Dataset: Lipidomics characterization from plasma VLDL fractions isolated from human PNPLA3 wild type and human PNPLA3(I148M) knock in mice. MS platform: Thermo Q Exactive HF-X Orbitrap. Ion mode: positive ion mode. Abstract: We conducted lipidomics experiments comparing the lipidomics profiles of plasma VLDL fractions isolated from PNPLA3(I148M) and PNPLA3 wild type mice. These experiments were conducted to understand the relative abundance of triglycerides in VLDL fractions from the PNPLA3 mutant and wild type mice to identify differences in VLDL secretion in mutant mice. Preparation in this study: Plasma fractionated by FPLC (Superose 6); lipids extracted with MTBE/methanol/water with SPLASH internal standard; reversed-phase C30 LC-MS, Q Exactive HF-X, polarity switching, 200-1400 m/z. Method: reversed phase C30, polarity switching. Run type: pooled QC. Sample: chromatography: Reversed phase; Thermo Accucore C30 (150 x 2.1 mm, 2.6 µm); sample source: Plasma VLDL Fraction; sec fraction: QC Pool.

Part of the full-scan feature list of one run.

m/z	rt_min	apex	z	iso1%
689.6433	13.11	3.7e5	-	-
406.3290	13.11	3.6e5	-	-
639.5832	13.11	3.2e5	-	-
578.5706	13.11	2.6e5	-	-
226.1296	13.11	2.4e5	-	-
638.6070	13.12	6.4e5	1	48
263.1248	13.12	3.2e5	-	-
205.1447	13.12	3.0e5	-	-
443.3340	13.12	2.9e5	-	-
415.3030	13.12	2.8e5	-	-
232.1544	13.12	2.4e5	-	-
376.3186	13.14	4.1e5	-	-
536.5234	13.14	3.5e5	-	-
343.1538	13.14	2.9e5	-	-
269.1718	13.14	2.8e5	-	-
720.5541	13.15	6.1e5	-	-
265.0034	13.15	2.9e5	-	-
562.5406	13.15	2.4e5	-	-
745.6944	13.17	6.3e5	-	-
776.0976	13.18	1.1e6	-	-
843.5840	13.18	1.1e6	1	54
911.5700	13.18	7.5e5	-	-
1505.2155	13.18	7.0e5	-	-
761.6863	13.18	6.3e5	-	-
1141.4071	13.18	5.2e5	-	-
754.3731	13.18	4.1e5	-	-
577.5133	13.18	3.8e5	-	-
1416.0588	13.18	3.5e5	-	-
393.3202	13.18	3.3e5	-	-
231.1449	13.18	3.0e5	-	-
753.9956	13.19	9.1e5	-	-
1152.4011	13.19	7.3e5	-	-
773.0890	13.19	6.2e5	-	-
1529.2043	13.19	5.7e5	-	-
859.7603	13.19	4.0e5	-	-
305.0288	13.19	3.2e5	-	-
753.7627	13.21	8.2e5	-	-
1640.1715	13.21	8.1e5	1	105
224.8467	13.21	7.4e5	-	-
1537.1924	13.21	5.2e5	-	-
753.4422	13.21	5.2e5	-	-
268.1097	13.21	4.4e5	-	-
595.5232	13.21	3.5e5	-	-
703.6569	13.21	2.8e5	-	-
224.8495	13.22	6.9e5	-	-
797.6499	13.22	6.9e5	-	-
753.4639	13.22	6.7e5	-	-
708.4934	13.22	3.9e5	-	-
905.5473	13.22	3.6e5	-	-
339.1388	13.22	3.2e5	-	-
301.4900	13.22	3.1e5	-	-
975.6282	13.24	1.2e6	1	46
742.5395	13.24	9.3e5	-	-
931.5275	13.24	5.0e5	-	-
762.6919	13.24	4.8e5	-	-
637.6253	13.24	3.9e5	-	-
313.1614	13.24	3.2e5	-	-
875.7579	13.25	4.8e5	-	-
213.0982	13.25	3.3e5	-	-
791.6908	13.27	5.2e5	-	-
713.6553	13.27	5.1e5	-	-
688.5198	13.27	4.8e5	-	-
663.6405	13.27	4.8e5	-	-
319.1725	13.27	3.0e5	-	-
353.1546	13.28	4.6e5	-	-
1021.8489	13.28	4.5e5	-	-
801.4957	13.28	4.1e5	-	-
687.4440	13.28	3.6e5	-	-
716.5524	13.28	3.5e5	-	-
832.5849	13.28	3.5e5	-	-
229.1992	13.28	2.8e5	-	-
710.6162	13.28	2.6e5	-	-
343.1538	13.28	2.4e5	-	-
812.6068	13.30	7.5e5	-	-
283.0800	13.30	4.1e5	-	-
281.1220	13.30	2.9e5	-	-
223.0699	13.30	2.6e5	-	-
421.3518	13.30	2.6e5	-	-
721.5090	13.30	2.5e5	-	-
766.7159	13.30	2.4e5	-	-
265.1657	13.30	2.2e5	-	-
759.6722	13.31	6.9e5	-	-
786.6821	13.31	6.1e5	1	37
725.6885	13.31	4.7e5	-	-
230.2479	13.31	3.5e5	-	-
263.1249	13.31	3.1e5	-	-
266.1727	13.31	2.7e5	-	-
830.7102	13.31	2.2e5	-	-
735.6379	13.32	5.0e5	1	58
743.6771	13.32	4.5e5	-	-
814.7155	13.32	3.6e5	1	59
714.6587	13.32	2.8e5	-	-
241.1294	13.32	2.4e5	-	-
268.1398	13.32	2.4e5	-	-
229.1659	13.32	2.3e5	-	-
798.7202	13.32	2.2e5	-	-
354.3365	13.34	2.9e5	-	-
513.4195	13.34	2.6e5	-	-
265.0907	13.34	2.1e5	-	-
269.1971	13.34	2.1e5	-	-
774.5463	13.35	5.3e5	-	-
527.4351	13.35	5.2e5	-	-
329.0290	13.35	3.2e5	-	-
237.1339	13.35	2.4e5	-	-
557.4456	13.37	2.4e5	-	-
268.1760	13.37	2.1e5	-	-
330.0312	13.38	2.6e5	-	-
603.5344	13.40	7.5e5	1	46
880.5918	13.40	5.5e5	1	46
257.1359	13.40	2.6e5	-	-
863.5653	13.40	2.6e5	-	-
740.7012	13.40	2.5e5	-	-
1072.3085	13.40	2.3e5	1	103
241.2022	13.40	2.1e5	-	-
682.5415	13.41	5.3e5	1	44
223.1182	13.44	2.9e5	-	-
807.6372	13.46	4.5e5	1	58
283.2244	13.47	2.6e5	-	-
343.0448	13.47	2.1e5	-	-
570.5474	13.51	7.9e5	1	39
733.5485	13.51	6.8e5	1	37
710.5608	13.51	6.4e5	-	-
628.4997	13.51	5.4e5	-	-
705.5908	13.51	4.9e5	-	-
669.6214	13.51	4.4e5	-	-
822.6010	13.51	4.3e5	1	59
338.1078	13.51	2.7e5	-	-
639.5828	13.51	2.6e5	-	-
767.6289	13.56	2.4e5	-	-
585.4773	13.58	2.1e5	-	-
276.1067	13.60	2.5e5	-	-
226.9514	13.63	2.4e5	-	-
780.6356	13.66	7.1e5	1	50
746.6773	13.66	2.1e5	-	-
742.5752	13.68	7.0e5	1	47
288.9218	13.68	2.2e5	-	-
329.1933	13.69	2.3e5	-	-
799.6046	13.71	4.2e5	-	-
365.1358	13.72	7.7e5	-	-
536.6131	13.72	4.4e5	-	-
704.5218	13.75	2.9e5	-	-
731.6881	13.77	2.4e5	-	-
369.2976	13.78	2.4e5	-	-
695.6450	13.79	5.1e5	1	51
730.6850	13.81	5.2e5	-	-
629.5507	13.81	4.0e5	-	-
666.5875	13.81	3.8e5	-	-
384.3472	13.81	2.1e5	-	-
820.6240	13.82	3.5e5	1	57
906.6076	13.82	3.4e5	1	72
801.7207	13.82	3.4e5	1	58
737.6447	13.84	4.1e5	-	-
255.1062	13.84	3.1e5	-	-
658.5413	13.87	4.6e5	1	48
297.1218	13.87	2.6e5	-	-
981.8599	13.87	2.2e5	-	-
693.6871	13.89	7.8e5	-	-
425.2871	13.89	2.3e5	-	-
715.6681	13.91	1.0e6	1	43
665.5834	13.91	8.2e5	-	-
757.6933	13.91	2.6e5	-	-
269.1971	13.91	2.1e5	-	-
694.6907	13.93	4.6e5	-	-
608.5015	13.93	2.8e5	-	-
771.6086	13.95	2.4e5	-	-
724.5195	13.95	2.3e5	-	-
208.6455	13.96	7.8e5	2	21
208.6519	13.96	5.4e5	-	-
208.8964	13.96	4.3e5	-	-
208.9025	13.96	3.2e5	-	-
265.0907	13.96	2.4e5	-	-
252.1447	13.96	2.2e5	-	-
260.1353	13.96	2.1e5	-	-
437.3607	13.97	2.4e5	-	-
1003.8413	13.99	2.9e5	1	66
257.1606	13.99	2.2e5	-	-
681.5878	14.00	2.3e5	-	-
209.1536	14.02	3.1e5	-	-
738.5875	14.02	2.9e5	-	-
756.5519	14.03	5.2e5	1	50
279.1063	14.03	3.3e5	-	-
691.5992	14.03	2.6e5	-	-
620.5988	14.03	2.4e5	-	-
329.1933	14.03	2.3e5	-	-
828.6115	14.05	2.7e5	-	-
414.2697	14.05	2.2e5	-	-
726.5434	14.06	4.6e5	-	-
798.7204	14.06	3.0e5	-	-
432.2806	14.06	2.8e5	-	-
518.5143	14.06	2.7e5	-	-
507.4710	14.06	2.7e5	-	-
469.3932	14.06	2.2e5	-	-
289.1619	14.06	2.2e5	-	-
743.6780	14.08	5.2e5	-	-
745.6928	14.08	2.9e5	-	-
305.0290	14.08	2.3e5	-	-
537.5256	14.08	2.2e5	-	-
285.2980	14.08	2.2e5	-	-
760.6896	14.09	4.7e5	-	-
274.2013	14.09	2.7e5	-	-
269.1607	14.09	2.7e5	-	-
521.4857	14.09	2.1e5	-	-
680.5787	14.11	7.2e5	-	-
224.8469	14.11	4.0e5	-	-
815.7166	14.11	3.3e5	-	-
859.7615	14.11	3.3e5	-	-
760.9703	14.11	3.1e5	-	-
766.7166	14.11	2.8e5	-	-
844.5377	14.11	2.8e5	-	-
302.3053	14.11	2.6e5	-	-
339.1774	14.11	2.6e5	-	-
531.5252	14.11	2.4e5	-	-
420.3318	14.11	2.2e5	-	-
740.5776	14.12	4.4e5	-	-
747.6644	14.12	3.2e5	-	-
1521.1691	14.12	2.8e5	-	-
244.1655	14.12	2.6e5	-	-
248.1351	14.12	2.3e5	-	-
266.1473	14.12	2.1e5	-	-
604.5497	14.14	3.7e5	-	-
254.0940	14.14	3.6e5	-	-
918.5436	14.14	3.2e5	-	-
775.6949	14.14	2.7e5	-	-
295.1877	14.14	2.6e5	-	-
267.1567	14.14	2.3e5	-	-
801.4948	14.14	2.3e5	-	-
701.5824	14.14	2.1e5	-	-
798.6005	14.15	7.5e5	1	60
850.5556	14.15	3.2e5	1	72
726.6910	14.15	2.7e5	-	-
747.5649	14.15	2.4e5	-	-
293.1722	14.15	2.3e5	-	-
212.1586	14.17	2.5e5	-	-
831.7091	14.17	2.5e5	-	-
275.1231	14.18	3.1e5	-	-
325.1981	14.18	2.5e5	-	-
279.1813	14.18	2.4e5	-	-
255.1449	14.18	2.1e5	-	-
253.1273	14.20	3.8e5	-	-
269.0645	14.20	3.6e5	-	-
215.0790	14.20	3.2e5	-	-
469.3928	14.20	2.3e5	-	-
385.2924	14.20	2.1e5	-	-
214.1298	14.21	3.2e5	-	-
730.6827	14.21	3.0e5	-	-
443.1829	14.21	2.7e5	-	-
605.5455	14.21	2.1e5	-	-
215.1254	14.22	5.7e5	-	-
341.1932	14.22	3.2e5	-	-
266.1726	14.22	2.7e5	-	-
783.6367	14.24	9.4e5	1	44
338.1076	14.24	2.9e5	-	-
241.2021	14.24	2.7e5	-	-
311.2557	14.24	2.4e5	-	-
227.1866	14.24	2.3e5	-	-
211.1804	14.25	2.4e5	-	-
344.1760	14.27	3.3e5	-	-
269.1971	14.27	2.7e5	-	-
639.4961	14.27	2.7e5	-	-
584.5003	14.27	2.6e5	-	-
634.5409	14.28	7.6e5	1	41
325.1615	14.28	2.9e5	-	-
409.3120	14.28	2.7e5	-	-
509.4946	14.28	2.4e5	-	-
226.0991	14.28	2.4e5	-	-
585.4771	14.28	2.2e5	-	-
453.3252	14.30	2.4e5	-	-
235.1549	14.30	2.4e5	-	-
345.1883	14.30	2.2e5	-	-
659.6047	14.31	4.4e5	-	-
268.1397	14.31	2.7e5	-	-
424.4510	14.31	2.4e5	-	-
681.5958	14.31	2.2e5	-	-
537.3952	14.33	1.0e6	1	31
786.6834	14.33	9.6e5	1	34
739.5723	14.33	9.3e5	-	-
744.6729	14.33	5.1e5	-	-
224.1756	14.33	4.0e5	-	-
703.5402	14.33	3.5e5	-	-
532.4399	14.33	3.5e5	-	-
606.6021	14.33	3.1e5	-	-
310.2350	14.33	3.1e5	-	-
350.2664	14.33	3.0e5	-	-
515.4132	14.33	2.9e5	-	-
336.3258	14.33	2.8e5	-	-
542.4268	14.33	2.7e5	-	-
706.5951	14.33	2.3e5	-	-
740.7026	14.33	2.3e5	-	-
255.0749	14.33	2.2e5	-	-
722.5891	14.34	7.1e5	-	-
759.6733	14.34	7.1e5	-	-
751.6330	14.34	5.5e5	-	-
814.7147	14.34	4.6e5	-	-
424.7774	14.34	3.8e5	-	-
679.6342	14.34	3.3e5	-	-
710.6163	14.34	3.1e5	-	-
791.6892	14.34	3.0e5	-	-
306.0311	14.34	2.8e5	-	-
203.1389	14.34	2.6e5	-	-
266.1474	14.34	2.4e5	-	-
344.0467	14.34	2.3e5	-	-
605.5443	14.34	2.3e5	-	-
409.2547	14.34	2.3e5	-	-
757.6223	14.36	9.5e5	1	46
303.1174	14.36	7.5e5	-	-
770.6890	14.36	5.4e5	-	-
730.6591	14.36	5.1e5	-	-
900.5710	14.36	4.0e5	-	-
830.7099	14.36	3.6e5	-	-
475.4624	14.36	3.5e5	-	-
821.5916	14.36	3.5e5	2	93
848.5575	14.36	3.2e5	-	-
894.5527	14.36	3.2e5	-	-
240.1451	14.36	2.5e5	-	-
260.1351	14.36	2.4e5	-	-
452.3582	14.36	2.4e5	-	-
513.4197	14.36	2.4e5	-	-
257.1604	14.36	2.3e5	-	-
339.1773	14.36	2.2e5	-	-
202.8963	14.37	1.0e6	-	-
202.9024	14.37	8.5e5	-	-
725.6880	14.37	5.2e5	-	-
327.1775	14.37	2.8e5	-	-
1620.1927	14.37	2.8e5	1	81
541.4507	14.37	2.6e5	-	-
968.5583	14.37	2.5e5	-	-
876.7579	14.37	2.4e5	-	-
313.1979	14.37	2.4e5	-	-
262.1130	14.38	3.0e5	-	-
255.1815	14.38	2.8e5	-	-
701.5827	14.38	2.4e5	-	-
267.1568	14.38	2.2e5	-	-
559.5178	14.40	7.3e5	1	40
406.3291	14.40	4.0e5	-	-
765.7195	14.40	2.5e5	-	-
589.6033	14.40	2.5e5	-	-
770.6055	14.41	3.0e5	-	-
305.0289	14.41	2.8e5	-	-
478.4815	14.41	2.5e5	-	-
638.6275	14.41	2.2e5	-	-
718.5376	14.43	3.3e5	-	-
415.2112	14.43	3.0e5	-	-
283.2128	14.43	2.6e5	-	-
385.2921	14.43	2.4e5	-	-
537.5359	14.44	7.9e5	1	41
237.1340	14.44	2.7e5	-	-
457.2770	14.44	2.5e5	-	-
965.8637	14.46	7.2e5	-	-
809.6532	14.46	6.1e5	-	-
384.3258	14.46	5.7e5	-	-
1112.9675	14.46	5.1e5	-	-
1098.9746	14.46	4.2e5	-	-
1056.9616	14.46	3.2e5	-	-
283.2244	14.46	2.6e5	-	-
1004.8453	14.47	1.0e6	-	-
983.9939	14.47	4.7e5	-	-
251.4585	14.47	4.5e5	-	-
251.4663	14.47	3.1e5	-	-
251.7097	14.47	2.8e5	-	-
1153.9945	14.47	2.8e5	-	-
437.3606	14.47	2.6e5	-	-
1086.9603	14.47	2.6e5	-	-
210.1794	14.47	2.4e5	-	-
384.3470	14.47	2.3e5	-	-
509.4940	14.47	2.2e5	-	-
1023.8357	14.49	8.8e5	1	35
1096.9709	14.49	7.6e5	-	-
246.2217	14.49	3.7e5	-	-
360.1803	14.49	3.3e5	-	-
329.0048	14.49	2.8e5	-	-
245.9710	14.50	5.1e5	2	49
246.2140	14.50	4.4e5	-	-
469.3932	14.50	3.0e5	-	-
215.2197	14.50	2.3e5	-	-
1158.0128	14.51	1.2e6	1	76
1044.9445	14.51	1.1e6	1	37
1009.8706	14.51	6.8e5	-	-
1053.9276	14.51	6.8e5	1	55
245.9631	14.51	6.2e5	2	46
966.8681	14.51	6.1e5	1	43
998.8860	14.51	4.8e5	-	-
848.6186	14.51	3.8e5	-	-
669.6214	14.51	3.2e5	-	-
251.7169	14.51	2.4e5	-	-
425.3662	14.51	2.4e5	-	-
647.6258	14.51	2.4e5	-	-
557.4459	14.51	2.3e5	-	-
961.8913	14.53	5.4e5	1	92
1085.9594	14.53	4.8e5	-	-
1113.9693	14.53	4.3e5	1	71
208.0394	14.53	3.2e5	-	-
408.3319	14.53	2.1e5	-	-
1051.9714	14.54	5.7e5	1	70
265.0033	14.54	3.1e5	-	-
350.2977	14.54	2.3e5	-	-
1007.9425	14.56	1.2e6	1	77
1022.9606	14.56	6.3e5	1	61
1097.9737	14.56	6.0e5	-	-
1047.9746	14.56	5.3e5	-	-
1077.0039	14.56	4.3e5	-	-
